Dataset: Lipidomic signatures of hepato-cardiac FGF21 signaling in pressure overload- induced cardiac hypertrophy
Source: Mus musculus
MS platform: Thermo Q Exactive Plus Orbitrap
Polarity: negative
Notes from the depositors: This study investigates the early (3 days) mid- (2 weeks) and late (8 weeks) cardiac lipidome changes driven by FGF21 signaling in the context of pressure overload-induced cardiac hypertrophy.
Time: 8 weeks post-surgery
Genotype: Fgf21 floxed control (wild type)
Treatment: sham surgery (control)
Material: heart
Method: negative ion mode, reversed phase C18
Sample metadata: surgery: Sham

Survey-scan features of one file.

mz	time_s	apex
198.8636	339	1.3e5
911.4388	339	1.3e5
198.9034	339	1.3e5
212.9102	339	1.1e5
216.8532	339	1.1e5
227.9066	339	9.0e4
161.9124	339	8.6e4
359.8463	339	7.8e4
176.8583	339	7.3e4
862.4339	339	6.9e4
910.4409	339	6.3e4
356.9995	339	6.1e4
248.8257	340	2.0e5
215.8454	340	7.8e4
784.5513	340	7.1e4
201.8791	340	6.6e4
245.8243	340	2.4e5
338.8581	340	1.2e5
209.8491	340	6.7e4
243.8241	341	3.4e5
217.8777	341	8.2e4
242.8233	342	2.2e5
178.8578	342	1.1e5
183.9162	342	1.1e5
284.9970	342	7.1e4
200.8504	342	6.7e4
182.8606	342	6.1e4
161.8844	343	4.1e5
244.8229	343	3.7e5
240.8250	343	3.3e5
336.8563	343	3.1e5
244.8971	343	2.7e5
334.8556	343	2.2e5
258.9009	343	1.8e5
330.8576	343	1.5e5
335.8568	343	1.2e5
332.8561	343	1.1e5
207.8778	343	9.4e4
205.8770	343	8.0e4
204.8782	343	7.6e4
